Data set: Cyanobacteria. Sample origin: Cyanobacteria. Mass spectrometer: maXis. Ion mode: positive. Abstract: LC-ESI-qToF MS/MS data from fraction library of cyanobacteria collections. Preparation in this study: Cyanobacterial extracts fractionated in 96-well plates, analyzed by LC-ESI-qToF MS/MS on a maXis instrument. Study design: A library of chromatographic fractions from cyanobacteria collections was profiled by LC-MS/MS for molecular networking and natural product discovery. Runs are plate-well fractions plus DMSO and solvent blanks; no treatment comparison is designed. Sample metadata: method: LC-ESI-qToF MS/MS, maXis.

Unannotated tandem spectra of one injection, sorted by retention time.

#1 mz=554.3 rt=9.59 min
82.0,0.075 / 168.5,0.078 / 193.1,0.068 / 199.1,0.083 / 232.1,0.087 / 261.1,0.078 / 279.0,0.052 / 323.3,0.102 / 340.4,0.060 / 352.9,0.094 / 358.8,0.089 / 362.9,0.083 / 367.9,0.063 / 384.1,0.062 / 388.3,0.067 / 452.4,0.089 / 459.4,0.060 / 524.4,0.062 / 543.4,0.080 / 543.9,0.109 / 550.6,0.073 / 551.3,0.105 / 551.9,0.092 / 552.4,0.085 / 552.6,0.053 / 554.4,1.000 / 554.4,0.100

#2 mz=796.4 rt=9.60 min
216.1,0.073 / 217.2,0.063 / 218.1,0.078 / 227.0,0.225 / 252.9,0.077 / 288.9,0.080 / 320.9,0.073 / 388.8,0.092 / 394.3,0.082 / 421.2,0.063 / 440.9,0.091 / 456.9,0.063 / 488.1,0.077 / 516.2,0.066 / 524.8,0.051 / 526.9,0.080 / 560.8,0.061 / 581.4,0.195 / 582.4,0.056 / 606.2,0.091 / 607.4,0.221 / 608.4,0.172 / 712.4,0.063 / 714.8,0.066 / 753.2,0.112 / 754.4,0.071 / 783.3,0.064 / 792.5,0.070 / 793.5,0.047 / 794.5,0.087 / 796.5,1.000

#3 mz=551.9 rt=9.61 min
133.1,0.663 / 194.9,0.438 / 215.2,0.538 / 225.1,0.550 / 226.9,0.500 / 232.1,0.488 / 243.9,0.538 / 262.9,0.475 / 271.0,0.500 / 284.8,0.575 / 298.4,0.462 / 320.9,0.538 / 358.3,0.612 / 360.9,0.550 / 362.9,0.488 / 385.2,0.475 / 425.6,0.575 / 447.6,0.562 / 450.9,0.438 / 489.3,0.475 / 519.0,0.500 / 519.3,0.600 / 528.1,0.638 / 529.3,0.438 / 543.4,0.438 / 543.9,0.413 / 549.3,1.000 / 551.5,0.438 / 551.6,0.387 / 551.9,0.312

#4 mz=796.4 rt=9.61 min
159.0,0.202 / 216.1,0.070 / 227.0,0.118 / 252.9,0.099 / 280.9,0.061 / 311.9,0.066 / 320.9,0.065 / 362.9,0.068 / 388.9,0.068 / 390.8,0.065 / 413.3,0.061 / 414.2,0.066 / 430.9,0.063 / 441.3,0.106 / 492.9,0.078 / 498.9,0.060 / 501.9,0.066 / 505.2,0.073 / 551.8,0.065 / 566.9,0.070 / 581.4,0.139 / 581.4,0.189 / 582.4,0.068 / 592.8,0.094 / 607.4,0.144 / 659.8,0.075 / 662.9,0.071 / 682.7,0.071 / 708.5,0.063 / 711.8,0.068 / 728.2,0.073 / 752.0,0.061 / 792.5,0.098 / 793.5,0.081 / 793.5,0.063 / 796.5,1.000

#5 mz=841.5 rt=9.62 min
135.3,0.067 / 148.0,0.091 / 156.3,0.075 / 159.0,0.065 / 178.0,0.077 / 211.1,0.091 / 227.0,0.320 / 239.2,0.068 / 289.4,0.062 / 298.9,0.060 / 303.2,0.082 / 357.3,0.070 / 430.9,0.060 / 460.7,0.063 / 511.8,0.073 / 533.4,0.082 / 536.0,0.067 / 563.3,0.067 / 566.9,0.116 / 586.8,0.080 / 592.5,0.078 / 651.4,0.073 / 669.5,0.077 / 677.6,0.060 / 704.9,0.060 / 706.7,0.063 / 827.6,0.075 / 837.6,0.068 / 838.5,0.073 / 838.5,0.065 / 838.6,0.063 / 839.6,0.067 / 841.4,0.070 / 841.4,0.063 / 841.5,1.000 / 841.7,0.067

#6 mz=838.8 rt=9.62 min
86.8,0.240 / 91.1,0.184 / 139.1,0.171 / 195.1,0.171 / 216.1,0.194 / 219.2,0.226 / 221.1,0.217 / 227.0,1.000 / 238.9,0.171 / 288.9,0.230 / 296.9,0.175 / 297.5,0.184 / 299.9,0.230 / 305.2,0.230 / 314.1,0.180 / 343.2,0.171 / 355.0,0.226 / 410.4,0.184 / 430.8,0.212 / 430.9,0.203 / 454.8,0.217 / 498.9,0.171 / 566.9,0.198 / 589.5,0.217 / 664.7,0.180 / 698.4,0.189 / 702.9,0.465 / 704.6,0.184 / 705.5,0.212 / 757.3,0.180 / 777.6,0.207 / 836.0,0.244 / 836.6,0.180 / 838.5,0.189 / 838.6,0.226 / 838.8,0.217

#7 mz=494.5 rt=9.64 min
52.5,0.027 / 133.1,0.024 / 159.0,0.043 / 166.9,0.022 / 173.2,0.020 / 220.9,0.025 / 221.9,0.025 / 226.0,0.021 / 227.0,0.204 / 242.3,0.044 / 242.8,0.022 / 270.3,0.021 / 271.0,0.022 / 275.3,0.030 / 288.6,0.025 / 288.9,0.044 / 289.1,0.022 / 325.8,0.027 / 356.9,0.024 / 359.9,0.026 / 362.9,0.044 / 374.0,0.028 / 376.8,0.028 / 380.8,0.023 / 404.6,0.024 / 417.1,0.025 / 418.9,0.022 / 426.1,0.022 / 451.9,0.024 / 454.8,0.021 / 455.3,0.024 / 460.3,0.022 / 492.5,0.027 / 492.6,0.058 / 494.2,0.025 / 494.6,1.000

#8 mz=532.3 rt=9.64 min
159.0,0.072 / 166.1,0.099 / 189.1,0.091 / 226.9,0.070 / 228.5,0.093 / 246.1,0.091 / 254.0,0.070 / 319.2,0.097 / 392.3,0.076 / 397.1,0.078 / 453.8,0.070 / 465.2,0.068 / 477.1,0.113 / 509.4,0.091 / 513.1,0.074 / 513.4,0.070 / 527.7,0.070 / 529.4,0.058 / 529.9,0.082 / 529.9,0.076 / 530.4,0.080 / 530.5,0.119 / 532.1,0.072 / 532.2,0.093 / 532.4,1.000 / 532.5,0.062

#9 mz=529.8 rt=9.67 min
60.2,0.674 / 122.0,0.372 / 169.1,0.453 / 177.1,0.465 / 210.1,0.419 / 226.9,0.942 / 242.9,0.442 / 298.2,0.744 / 310.9,0.453 / 329.2,0.477 / 347.2,0.407 / 373.2,0.419 / 377.2,0.558 / 395.2,0.663 / 434.1,0.512 / 461.8,0.407 / 465.2,0.349 / 471.3,0.395 / 488.2,0.407 / 496.3,0.628 / 521.4,0.570 / 521.9,0.640 / 522.4,0.535 / 526.4,0.604 / 527.2,0.453 / 527.4,0.686 / 527.5,0.500 / 529.6,0.453 / 529.9,1.000

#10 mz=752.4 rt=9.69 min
184.1,0.034 / 329.2,0.043 / 333.1,0.036 / 336.9,0.036 / 344.1,0.048 / 357.2,0.036 / 408.2,0.035 / 415.1,0.038 / 434.2,0.041 / 466.6,0.035 / 487.2,0.048 / 501.3,0.037 / 537.3,0.106 / 539.4,0.035 / 548.2,0.040 / 561.8,0.036 / 563.4,0.154 / 564.4,0.038 / 564.4,0.037 / 655.3,0.050 / 659.3,0.035 / 663.8,0.038 / 693.3,0.118 / 694.2,0.039 / 695.3,0.061 / 708.1,0.038 / 709.4,1.000 / 710.4,0.644 / 711.1,0.043 / 711.4,0.486 / 712.4,0.307 / 712.6,0.051 / 713.4,0.066 / 750.4,0.054 / 752.2,0.040 / 752.5,0.881

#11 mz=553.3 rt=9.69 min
151.1,0.081 / 174.2,0.097 / 221.1,0.113 / 253.0,0.074 / 289.2,0.089 / 296.1,0.119 / 352.1,0.080 / 369.3,0.083 / 398.7,0.074 / 416.9,0.097 / 430.9,0.105 / 457.0,0.091 / 495.3,0.083 / 525.8,0.070 / 543.3,0.081 / 550.3,0.097 / 550.6,0.103 / 550.6,0.205 / 551.3,0.153 / 551.6,0.076 / 553.4,1.000

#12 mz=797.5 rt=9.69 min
159.0,0.073 / 184.1,0.084 / 201.2,0.071 / 210.1,0.073 / 227.0,0.184 / 252.9,0.065 / 279.0,0.099 / 293.0,0.076 / 320.9,0.069 / 326.2,0.082 / 330.2,0.067 / 342.9,0.067 / 362.2,0.074 / 362.9,0.061 / 388.8,0.065 / 406.2,0.073 / 443.1,0.074 / 509.5,0.067 / 516.4,0.067 / 558.9,0.073 / 592.8,0.073 / 608.4,0.076 / 609.4,0.086 / 626.3,0.074 / 661.2,0.071 / 668.1,0.078 / 673.8,0.080 / 714.3,0.073 / 732.6,0.067 / 748.7,0.113 / 793.6,0.074 / 794.5,0.087 / 795.5,0.073 / 795.6,0.073 / 797.3,0.139 / 797.5,1.000

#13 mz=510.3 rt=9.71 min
113.1,0.043 / 114.0,0.058 / 146.1,0.050 / 171.0,0.036 / 221.1,0.039 / 225.4,0.041 / 227.0,0.073 / 246.9,0.036 / 248.2,0.044 / 281.3,0.041 / 306.9,0.057 / 310.9,0.047 / 323.2,0.036 / 330.2,0.038 / 346.2,0.056 / 371.2,0.043 / 373.2,0.046 / 373.7,0.044 / 397.2,0.043 / 436.3,0.040 / 442.9,0.041 / 445.8,0.041 / 471.3,0.039 / 485.1,0.035 / 489.4,0.048 / 491.8,0.042 / 499.8,0.036 / 499.8,0.041 / 507.3,0.044 / 507.3,0.059 / 507.9,0.036 / 508.4,0.035 / 508.6,0.265 / 510.2,0.035 / 510.3,1.000 / 510.5,0.054

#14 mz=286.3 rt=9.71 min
67.1,0.078 / 121.7,0.083 / 157.1,0.065 / 159.1,0.076 / 177.2,0.065 / 178.5,0.109 / 180.7,0.083 / 185.0,0.085 / 202.9,0.051 / 239.9,0.065 / 267.3,0.076 / 284.3,0.091 / 286.3,1.000

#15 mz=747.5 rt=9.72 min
162.9,0.063 / 166.1,0.065 / 184.9,0.048 / 216.1,0.050 / 226.9,0.071 / 329.2,0.045 / 330.3,0.067 / 342.8,0.050 / 430.9,0.077 / 461.6,0.045 / 475.9,0.059 / 508.8,0.055 / 516.9,0.048 / 553.3,0.058 / 563.4,0.054 / 584.0,0.046 / 631.4,0.045 / 654.3,0.046 / 672.8,0.049 / 682.2,0.049 / 693.3,0.102 / 694.3,0.052 / 695.3,0.032 / 707.0,0.045 / 709.2,0.046 / 709.2,0.089 / 709.4,1.000 / 710.2,0.049 / 710.3,0.049 / 710.4,0.688 / 710.5,0.063 / 711.4,0.333 / 711.7,0.053 / 712.4,0.031 / 745.4,0.094 / 747.5,0.046

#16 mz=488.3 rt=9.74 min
168.1,0.073 / 205.2,0.097 / 227.0,0.089 / 312.1,0.079 / 352.9,0.077 / 383.2,0.081 / 420.3,0.077 / 421.8,0.083 / 440.0,0.071 / 442.9,0.073 / 452.3,0.101 / 469.4,0.081 / 485.3,0.103 / 485.3,0.077 / 486.4,0.156 / 486.5,0.075 / 488.3,1.000

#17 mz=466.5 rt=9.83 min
184.9,0.027 / 185.0,0.029 / 200.5,0.028 / 219.0,0.024 / 231.1,0.030 / 243.3,0.029 / 254.1,0.024 / 272.3,0.025 / 287.1,0.028 / 298.9,0.029 / 326.2,0.024 / 330.2,0.027 / 348.7,0.030 / 358.8,0.039 / 380.6,0.025 / 446.0,0.023 / 463.3,0.039 / 466.2,0.026 / 466.3,0.203 / 466.4,0.022 / 466.5,1.000 / 466.7,0.031 / 466.7,0.023 / 466.8,0.057

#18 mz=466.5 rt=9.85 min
98.0,0.027 / 157.3,0.026 / 181.1,0.033 / 219.1,0.029 / 237.0,0.022 / 242.3,0.060 / 270.3,0.024 / 277.4,0.023 / 311.0,0.020 / 314.8,0.019 / 329.3,0.025 / 341.2,0.019 / 349.9,0.028 / 352.8,0.032 / 358.3,0.030 / 362.9,0.041 / 364.2,0.032 / 384.1,0.020 / 389.1,0.022 / 391.3,0.019 / 395.5,0.020 / 397.2,0.025 / 399.2,0.022 / 403.2,0.021 / 418.3,0.023 / 429.8,0.021 / 444.8,0.028 / 449.4,0.019 / 462.2,0.022 / 462.7,0.020 / 463.3,0.020 / 464.5,0.020 / 464.8,0.016 / 466.3,0.261 / 466.5,1.000 / 466.8,0.138

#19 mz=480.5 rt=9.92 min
124.1,0.047 / 172.1,0.053 / 175.9,0.051 / 184.9,0.048 / 216.9,0.059 / 242.3,0.058 / 256.3,0.051 / 260.0,0.043 / 275.6,0.052 / 276.9,0.058 / 320.2,0.039 / 350.9,0.040 / 358.1,0.041 / 369.2,0.046 / 405.6,0.059 / 410.8,0.047 / 413.3,0.077 / 414.3,0.043 / 415.3,0.039 / 418.8,0.041 / 444.3,0.051 / 444.8,0.042 / 450.2,0.043 / 454.8,0.049 / 460.2,0.061 / 477.3,0.131 / 478.3,0.181 / 478.4,0.039 / 480.5,0.041 / 480.6,1.000 / 480.9,0.048

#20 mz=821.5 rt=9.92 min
196.5,0.074 / 227.0,0.087 / 252.9,0.112 / 299.2,0.087 / 300.9,0.081 / 315.2,0.074 / 366.1,0.077 / 430.3,0.070 / 430.9,0.087 / 448.1,0.068 / 502.3,0.085 / 537.3,0.070 / 549.5,0.064 / 550.8,0.074 / 679.4,0.066 / 725.5,0.083 / 749.5,0.064 / 791.8,0.083 / 818.6,0.072 / 818.9,0.064 / 821.4,0.050 / 821.6,1.000

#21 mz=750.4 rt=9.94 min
84.7,0.049 / 127.0,0.050 / 159.0,0.045 / 186.1,0.041 / 226.9,0.086 / 271.0,0.038 / 294.9,0.044 / 351.1,0.037 / 362.8,0.045 / 397.2,0.035 / 430.9,0.038 / 433.1,0.042 / 447.9,0.037 / 454.9,0.038 / 465.2,0.044 / 491.3,0.037 / 495.3,0.040 / 560.5,0.044 / 561.2,0.042 / 591.5,0.045 / 596.3,0.035 / 598.3,0.037 / 618.9,0.040 / 653.3,0.055 / 693.4,0.114 / 694.3,0.055 / 695.3,0.073 / 709.4,1.000 / 710.4,0.640 / 711.4,0.607 / 712.4,0.228 / 713.4,0.035 / 713.4,0.060 / 731.3,0.036 / 746.9,0.048 / 747.9,0.087

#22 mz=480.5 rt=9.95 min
139.9,0.075 / 172.1,0.096 / 255.1,0.057 / 256.3,0.104 / 282.3,0.063 / 305.2,0.059 / 332.8,0.065 / 334.8,0.062 / 399.3,0.104 / 413.3,0.060 / 477.3,0.119 / 478.1,0.080 / 478.3,0.046 / 480.3,0.068 / 480.6,1.000

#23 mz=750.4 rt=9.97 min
102.1,0.030 / 142.9,0.033 / 156.8,0.038 / 163.1,0.034 / 227.0,0.051 / 242.9,0.039 / 321.9,0.034 / 362.9,0.034 / 414.3,0.032 / 430.9,0.036 / 472.9,0.034 / 488.9,0.030 / 498.9,0.033 / 533.4,0.036 / 536.6,0.032 / 541.0,0.043 / 600.2,0.039 / 619.0,0.030 / 639.3,0.033 / 651.7,0.035 / 653.3,0.031 / 693.4,0.041 / 694.3,0.043 / 707.2,0.034 / 709.1,0.032 / 709.4,1.000 / 710.4,0.467 / 711.3,0.034 / 711.4,0.554 / 712.4,0.198 / 729.4,0.034 / 746.8,0.058 / 747.6,0.049 / 747.9,0.034 / 747.9,0.040 / 750.5,0.031

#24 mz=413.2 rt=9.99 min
47.8,0.029 / 102.2,0.017 / 109.1,0.025 / 123.1,0.023 / 161.4,0.017 / 179.7,0.019 / 180.1,0.028 / 225.3,0.023 / 247.0,0.019 / 247.7,0.017 / 259.7,0.019 / 276.0,0.018 / 281.0,0.018 / 299.8,0.018 / 301.1,0.118 / 302.1,0.018 / 304.5,0.019 / 343.1,0.020 / 343.2,0.018 / 346.2,0.017 / 351.8,0.017 / 371.2,0.044 / 372.2,0.022 / 380.2,0.017 / 397.2,0.021 / 402.6,0.019 / 410.3,0.023 / 410.5,0.105 / 411.3,0.033 / 411.3,0.018 / 411.4,0.020 / 411.5,0.054 / 411.6,0.021 / 413.2,0.023 / 413.3,1.000 / 413.4,0.020

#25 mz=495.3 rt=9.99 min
159.0,0.033 / 194.8,0.019 / 223.0,0.019 / 227.0,0.082 / 237.2,0.025 / 261.4,0.020 / 270.0,0.024 / 270.3,0.020 / 274.3,0.026 / 283.5,0.020 / 288.9,0.022 / 294.9,0.020 / 306.3,0.024 / 318.8,0.021 / 320.8,0.019 / 325.8,0.027 / 329.2,0.019 / 354.6,0.023 / 356.9,0.026 / 362.9,0.021 / 370.7,0.021 / 371.6,0.025 / 414.3,0.020 / 416.0,0.026 / 431.2,0.021 / 446.2,0.020 / 453.9,0.024 / 481.1,0.022 / 492.2,0.020 / 492.5,0.019 / 493.3,0.021 / 493.4,0.021 / 493.5,0.028 / 495.3,1.000 / 495.6,0.262 / 495.7,0.023

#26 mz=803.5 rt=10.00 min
159.0,0.041 / 172.0,0.039 / 189.0,0.045 / 227.0,0.079 / 240.5,0.034 / 253.4,0.039 / 262.1,0.042 / 263.1,0.034 / 288.9,0.047 / 301.1,0.096 / 329.2,0.032 / 333.2,0.042 / 350.4,0.032 / 392.1,0.035 / 410.5,0.076 / 412.5,0.036 / 412.5,0.050 / 413.3,1.000 / 413.4,0.037 / 414.3,0.283 / 415.3,0.101 / 415.4,0.032 / 430.9,0.045 / 473.8,0.043 / 474.0,0.041 / 530.8,0.044 / 536.8,0.037 / 621.5,0.036 / 633.1,0.031 / 648.8,0.031 / 732.6,0.035 / 733.5,0.032 / 799.7,0.049 / 801.6,0.032

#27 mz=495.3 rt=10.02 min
159.0,0.048 / 167.4,0.033 / 220.9,0.040 / 226.4,0.031 / 227.0,0.076 / 242.3,0.035 / 242.7,0.029 / 243.9,0.033 / 256.6,0.034 / 270.3,0.030 / 273.2,0.028 / 274.8,0.028 / 288.9,0.026 / 322.4,0.031 / 347.2,0.026 / 353.1,0.030 / 357.9,0.031 / 360.3,0.025 / 362.9,0.111 / 385.2,0.029 / 392.8,0.033 / 414.3,0.026 / 415.3,0.027 / 428.2,0.032 / 435.4,0.032 / 439.2,0.029 / 458.7,0.036 / 480.3,0.032 / 489.9,0.029 / 492.6,0.020 / 493.0,0.034 / 493.4,0.023 / 493.6,0.062 / 495.3,1.000 / 495.6,0.248 / 495.6,0.067

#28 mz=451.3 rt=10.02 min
182.1,0.055 / 210.1,0.059 / 215.1,0.045 / 219.7,0.054 / 257.2,0.063 / 371.7,0.069 / 385.2,0.054 / 387.1,0.053 / 413.3,0.172 / 414.3,0.047 / 448.7,0.050 / 451.4,1.000

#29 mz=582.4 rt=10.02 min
159.0,0.060 / 227.0,0.099 / 228.0,0.089 / 242.8,0.064 / 301.2,0.051 / 308.9,0.054 / 312.0,0.052 / 313.0,0.061 / 313.2,0.055 / 326.3,0.061 / 378.9,0.051 / 430.9,0.089 / 444.8,0.058 / 444.9,0.057 / 446.8,0.055 / 447.9,0.067 / 449.2,0.051 / 492.5,0.051 / 514.8,0.058 / 540.0,0.054 / 541.4,0.070 / 579.6,0.077 / 582.2,0.070 / 582.4,1.000 / 582.5,0.065 / 582.6,0.041 / 582.7,0.057

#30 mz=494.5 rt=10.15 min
51.9,0.034 / 122.0,0.032 / 143.8,0.028 / 150.3,0.036 / 158.4,0.035 / 159.0,0.072 / 184.9,0.030 / 205.0,0.035 / 209.1,0.028 / 213.3,0.028 / 227.0,0.143 / 235.0,0.032 / 249.3,0.031 / 271.3,0.036 / 318.8,0.032 / 326.2,0.034 / 357.2,0.029 / 358.2,0.029 / 361.3,0.028 / 364.2,0.032 / 367.3,0.037 / 380.8,0.030 / 382.8,0.030 / 385.2,0.030 / 408.7,0.028 / 427.3,0.043 / 430.9,0.032 / 431.8,0.032 / 491.4,0.028 / 492.2,0.032 / 492.5,0.053 / 492.8,0.032 / 494.2,0.043 / 494.3,0.028 / 494.6,1.000 / 494.8,0.037

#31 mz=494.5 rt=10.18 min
119.4,0.033 / 135.1,0.029 / 159.0,0.039 / 227.0,0.110 / 227.0,0.036 / 228.0,0.034 / 235.9,0.031 / 242.3,0.033 / 264.1,0.027 / 272.9,0.025 / 282.9,0.036 / 288.9,0.032 / 291.9,0.039 / 356.9,0.032 / 360.3,0.033 / 362.9,0.020 / 387.2,0.029 / 388.9,0.031 / 413.3,0.028 / 414.5,0.028 / 425.4,0.039 / 431.5,0.027 / 435.0,0.033 / 451.8,0.030 / 465.6,0.032 / 471.4,0.030 / 484.3,0.036 / 491.4,0.036 / 492.2,0.027 / 492.3,0.042 / 492.5,0.043 / 492.6,0.028 / 494.2,0.030 / 494.4,0.035 / 494.4,0.030 / 494.6,1.000

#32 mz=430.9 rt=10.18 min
91.0,0.097 / 113.9,0.083 / 159.0,0.245 / 159.0,0.075 / 171.0,0.101 / 184.9,0.081 / 226.6,0.069 / 227.0,1.000 / 227.5,0.069 / 229.0,0.079 / 252.9,0.148 / 294.9,0.073 / 320.9,0.061 / 321.0,0.079 / 390.3,0.095 / 428.7,0.105 / 429.3,0.067 / 429.3,0.219

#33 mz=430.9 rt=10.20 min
118.8,0.085 / 131.2,0.072 / 151.1,0.074 / 159.0,0.238 / 161.0,0.074 / 184.9,0.081 / 227.0,1.000 / 228.0,0.211 / 241.9,0.083 / 308.7,0.076 / 320.9,0.063 / 325.7,0.065 / 362.9,0.123 / 363.2,0.062 / 373.2,0.086 / 388.9,0.067 / 428.2,0.079 / 429.3,0.102 / 429.3,0.046 / 431.2,0.070 / 431.3,0.104

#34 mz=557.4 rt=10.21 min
220.9,0.053 / 226.9,0.057 / 280.1,0.062 / 288.9,0.044 / 294.9,0.050 / 330.3,0.059 / 352.9,0.049 / 357.9,0.050 / 367.0,0.053 / 371.1,0.060 / 419.8,0.050 / 420.8,0.059 / 486.3,0.039 / 498.4,0.053 / 553.4,0.089 / 554.1,0.050 / 554.4,0.102 / 554.4,0.039 / 555.4,0.053 / 557.1,0.080 / 557.4,1.000

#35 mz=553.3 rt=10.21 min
159.0,0.188 / 166.1,0.207 / 196.3,0.183 / 207.1,0.188 / 243.1,0.197 / 261.1,0.282 / 265.2,0.169 / 280.9,0.169 / 282.3,0.183 / 286.3,0.164 / 311.3,0.183 / 349.0,0.174 / 386.8,0.211 / 390.6,0.174 / 428.3,0.178 / 435.7,0.188 / 443.3,0.169 / 451.3,0.207 / 482.3,0.169 / 486.4,0.164 / 508.1,0.197 / 516.7,0.202 / 519.3,0.221 / 535.5,0.141 / 550.4,0.178 / 550.4,0.207 / 550.6,0.183 / 550.6,0.690 / 550.7,0.253 / 551.0,0.169 / 551.3,0.258 / 551.6,0.141 / 551.6,0.314 / 553.4,1.000

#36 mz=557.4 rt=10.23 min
199.0,0.035 / 215.1,0.042 / 227.0,0.075 / 253.1,0.036 / 356.9,0.041 / 357.9,0.042 / 372.9,0.039 / 374.2,0.036 / 377.1,0.059 / 412.1,0.035 / 420.9,0.041 / 424.9,0.039 / 458.2,0.037 / 470.3,0.037 / 490.1,0.050 / 512.3,0.035 / 524.4,0.036 / 526.3,0.034 / 541.5,0.049 / 548.8,0.045 / 553.9,0.069 / 554.3,0.049 / 554.6,0.033 / 555.3,0.034 / 555.4,0.065 / 557.3,0.049 / 557.4,1.000 / 557.5,0.044

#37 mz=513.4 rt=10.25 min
113.1,0.068 / 142.9,0.074 / 159.0,0.058 / 173.2,0.085 / 201.0,0.060 / 202.1,0.077 / 225.3,0.081 / 227.0,0.178 / 231.1,0.076 / 234.8,0.077 / 242.9,0.057 / 260.9,0.079 / 264.1,0.060 / 306.9,0.076 / 308.9,0.071 / 309.0,0.068 / 320.9,0.062 / 368.1,0.068 / 378.9,0.065 / 381.3,0.055 / 382.1,0.058 / 444.9,0.062 / 449.3,0.062 / 471.8,0.058 / 473.3,0.063 / 488.8,0.068 / 496.8,0.055 / 503.9,0.060 / 510.3,0.104 / 510.5,0.057 / 510.6,0.118 / 510.8,0.057 / 511.3,0.073 / 511.6,0.092 / 511.8,0.120 / 513.4,1.000

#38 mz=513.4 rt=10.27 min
67.4,0.050 / 108.9,0.052 / 135.1,0.054 / 142.9,0.067 / 184.9,0.048 / 197.2,0.067 / 202.6,0.052 / 215.1,0.047 / 227.0,0.085 / 243.9,0.066 / 302.8,0.050 / 306.9,0.097 / 308.9,0.063 / 318.8,0.047 / 353.0,0.054 / 357.1,0.047 / 411.6,0.048 / 413.6,0.047 / 444.3,0.051 / 447.9,0.053 / 448.1,0.046 / 454.8,0.046 / 466.2,0.053 / 503.7,0.047 / 507.5,0.064 / 507.7,0.064 / 510.3,0.083 / 510.6,0.064 / 510.8,0.092 / 511.3,0.057 / 511.4,0.057 / 511.6,0.093 / 513.1,0.068 / 513.2,0.061 / 513.4,1.000 / 513.6,0.084

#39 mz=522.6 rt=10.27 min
126.0,0.082 / 142.9,0.058 / 184.9,0.140 / 227.0,0.082 / 252.9,0.071 / 270.3,0.110 / 271.3,0.071 / 298.3,0.056 / 318.3,0.068 / 320.9,0.087 / 321.9,0.073 / 375.5,0.056 / 386.8,0.081 / 388.9,0.103 / 413.3,0.061 / 415.8,0.071 / 451.3,0.056 / 453.2,0.069 / 460.3,0.081 / 485.2,0.087 / 520.4,0.082 / 520.6,0.127 / 522.5,0.068 / 522.6,1.000

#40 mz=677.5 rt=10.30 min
171.1,0.065 / 201.0,0.052 / 227.0,0.061 / 227.0,0.073 / 281.2,0.070 / 288.9,0.057 / 294.9,0.052 / 334.8,0.061 / 337.9,0.060 / 346.8,0.057 / 359.8,0.058 / 405.1,0.093 / 407.0,0.067 / 413.3,0.058 / 430.9,0.054 / 447.9,0.061 / 449.2,0.061 / 470.8,0.068 / 471.8,0.054 / 472.8,0.054 / 474.7,0.054 / 480.5,0.061 / 483.3,0.082 / 524.9,0.065 / 540.9,0.057 / 541.9,0.054 / 545.3,0.073 / 632.8,0.055 / 640.9,0.055 / 642.4,0.098 / 666.8,0.052 / 674.6,0.052 / 674.6,0.054 / 675.5,0.061 / 675.6,0.055 / 677.5,1.000
